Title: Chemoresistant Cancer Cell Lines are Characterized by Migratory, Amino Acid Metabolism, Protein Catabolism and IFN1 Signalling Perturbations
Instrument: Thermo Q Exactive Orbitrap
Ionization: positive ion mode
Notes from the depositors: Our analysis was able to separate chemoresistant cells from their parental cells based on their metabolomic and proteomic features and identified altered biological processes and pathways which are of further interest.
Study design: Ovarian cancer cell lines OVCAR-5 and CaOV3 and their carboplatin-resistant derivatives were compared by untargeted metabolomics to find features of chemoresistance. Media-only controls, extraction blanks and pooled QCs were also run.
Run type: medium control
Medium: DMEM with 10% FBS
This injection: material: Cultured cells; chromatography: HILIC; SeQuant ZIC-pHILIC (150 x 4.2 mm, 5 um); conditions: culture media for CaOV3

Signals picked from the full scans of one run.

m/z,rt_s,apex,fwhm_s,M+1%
145.030,8,1.4e6,14,-
144.936,11,1.4e6,15,-
331.254,12,7.3e5,9,-
227.677,14,7.3e5,9,-
147.029,18,7.8e5,77,-
233.934,20,6.6e5,7,-
145.004,28,2.7e6,12,-
144.963,28,2.5e6,18,-
147.003,28,1.2e6,15,-
233.939,28,8.8e5,37,-
682.575,28,8.6e5,58,-
332.122,28,6.7e5,14,-
232.191,30,6.6e5,15,-
498.402,31,6.8e5,26,-
144.967,33,2.5e6,16,-
147.000,33,1.6e6,11,-
146.963,33,1.1e6,15,-
233.924,33,9.4e5,5,-
233.934,33,7.5e5,10,-
145.002,34,3.9e6,11,-
144.958,34,2.0e6,6,-
145.025,37,9.6e5,10,-
511.677,38,7.0e5,26,-
146.996,39,1.6e6,21,-
332.122,41,7.4e5,15,-
144.961,48,2.9e6,10,-
146.958,48,1.3e6,10,-
145.006,49,2.7e6,8,-
147.004,49,1.2e6,9,-
209.165,52,7.4e5,31,-
235.938,53,9.5e5,25,-
144.963,57,2.5e6,3,-
145.030,57,1.7e6,26,-
146.961,57,1.0e6,4,-
239.139,60,6.6e5,25,-
589.645,63,8.9e5,14,-
194.117,64,6.9e5,25,-
146.992,65,2.2e6,145,-
233.939,65,1.0e6,15,-
513.675,65,7.7e5,34,-
144.960,68,3.2e6,3,-
146.957,68,1.5e6,5,-
599.402,72,8.2e5,47,-
326.829,73,6.7e5,11,-
144.963,74,2.7e6,6,-
461.684,74,6.7e5,43,-
511.677,77,7.3e5,42,-
145.002,78,3.9e6,5,-
145.009,78,6.7e5,5,-
144.959,79,2.0e6,5,-
146.962,83,1.3e6,9,-
144.934,85,1.2e6,26,-
331.254,85,8.3e5,25,-
144.967,88,1.9e6,8,-
147.000,88,1.4e6,8,-
232.191,89,6.6e5,9,-
144.963,94,2.9e6,17,-
233.934,95,7.1e5,11,-
144.958,96,1.3e6,6,-
146.932,96,7.3e5,118,-
246.876,97,1.1e6,34,-
168.069,98,1.0e6,9,-
144.939,101,1.1e6,9,-
513.675,101,8.3e5,47,-
192.139,101,7.7e5,83,-
145.001,102,3.4e6,9,-
276.728,102,1.4e6,5,-
400.244,106,1.2e6,58,-
144.937,107,1.8e6,136,-
145.031,108,1.5e6,19,-
146.958,109,1.5e6,28,-
235.922,109,1.2e6,13,-
233.924,109,9.7e5,18,-
463.682,111,6.8e5,25,-
144.966,114,2.5e6,16,-
146.999,114,1.8e6,11,-
146.964,114,1.1e6,16,-
233.953,114,7.8e5,23,-
233.870,114,7.6e5,7,-
144.961,115,3.5e6,17,-
212.106,115,6.5e5,46,-
147.029,117,7.6e5,14,-
150.112,117,8.9e5,23,-
331.254,124,6.7e5,9,-
597.639,125,7.5e5,8,-
326.823,125,6.6e5,34,-
418.777,126,8.6e5,95,-
145.004,127,3.6e6,6,-
145.031,127,1.4e6,15,-
233.875,127,6.6e5,6,-
351.752,129,7.2e5,21,-
475.326,130,1.0e6,6,-
463.682,145,7.7e5,46,-
144.960,146,3.6e6,5,-
147.002,146,1.6e6,6,-
146.957,146,1.6e6,6,-
168.069,146,7.8e5,9,-
461.685,146,7.5e5,68,-
192.139,147,7.3e5,23,-
141.114,149,1.7e6,89,-
145.031,149,1.4e6,19,-
233.939,150,8.8e5,25,-
374.237,151,9.5e5,63,-
146.999,153,1.4e6,9,-
420.746,154,6.7e5,22,-
373.233,156,3.8e6,131,-
333.811,156,1.1e6,28,-
331.254,157,7.0e5,25,-
95.060,157,6.6e5,18,-
144.962,158,4.0e6,23,-
146.959,158,1.7e6,32,-
145.001,159,3.0e6,11,-
233.924,160,1.0e6,5,-
147.029,161,7.8e5,36,-
145.006,162,3.3e6,6,-
146.996,162,1.7e6,27,-
146.934,162,7.9e5,55,-
233.876,162,7.3e5,6,-
680.572,162,6.7e5,50,-
145.025,164,9.4e5,15,-
351.752,165,8.0e5,24,-
144.934,168,9.4e5,19,-
501.716,168,6.7e5,12,-
147.026,168,6.6e5,18,-
144.938,170,1.7e6,59,-
239.139,171,7.2e5,42,-
144.962,173,2.7e6,20,-
146.960,173,1.2e6,23,-
511.677,174,6.5e5,8,-
144.939,177,8.5e5,15,-
417.921,178,7.1e5,5,115
422.592,179,1.5e6,6,58
478.975,179,9.4e5,4,79
430.277,179,8.3e5,6,-
384.582,180,2.0e6,8,90
359.482,180,1.3e6,5,-
430.528,180,1.1e6,5,-
359.734,180,7.6e5,5,-
492.324,181,1.6e6,11,43
145.001,181,1.4e6,6,-
328.200,181,7.7e5,6,-
403.918,181,6.9e5,8,-
566.303,182,1.5e6,8,40
491.797,182,1.4e6,9,-
290.189,182,1.2e6,6,-
434.781,183,2.0e6,10,52
350.207,183,1.3e6,7,65
486.347,183,8.9e5,6,-
766.401,183,7.5e5,4,-
1226.806,184,9.0e5,5,-
351.243,185,1.6e6,6,71
636.398,185,1.1e6,5,-
1210.814,186,3.9e6,9,84
1006.659,186,2.3e6,12,-
389.254,186,2.1e6,9,75
548.387,186,1.5e6,8,-
132.758,186,1.3e6,11,-
950.633,186,9.3e5,8,-
457.287,186,9.0e5,5,-
730.489,187,2.3e6,6,-
475.296,187,2.2e6,5,41
441.788,187,2.1e6,9,50
592.373,187,1.1e6,7,-
576.370,187,8.4e5,9,-
839.338,187,3.7e6,31,-
1152.788,187,3.3e6,6,73
551.396,187,2.9e6,9,-
529.884,187,2.4e6,13,-
487.335,187,1.8e6,14,-
602.417,187,1.6e6,7,-
1040.734,187,1.5e6,13,-
451.816,188,3.0e6,12,-
603.467,188,2.1e6,10,-
369.352,188,2.0e6,14,-
170.118,188,1.7e6,9,-
504.360,188,1.5e6,8,-
595.924,188,1.5e6,5,-
132.870,188,1.1e6,9,-
952.677,189,3.6e6,13,64
502.316,189,3.4e6,15,-
660.578,189,2.6e6,17,-
996.703,189,2.3e6,18,-
930.271,189,2.2e6,18,49
419.819,189,2.1e6,8,-
502.447,189,2.0e6,9,-
790.552,189,1.9e6,13,-
573.409,189,1.9e6,8,66
746.528,189,1.8e6,12,-
624.417,189,1.6e6,8,-
447.347,189,1.4e6,5,-
866.630,189,1.3e6,9,-
536.166,189,1.1e6,7,-
178.538,189,9.3e5,7,-
588.547,190,3.1e6,14,-
808.583,190,2.3e6,30,-
551.899,190,2.3e6,14,-
688.612,190,2.0e6,10,-
113.096,190,1.9e6,15,-
474.416,190,1.7e6,15,-
517.855,190,1.7e6,13,-
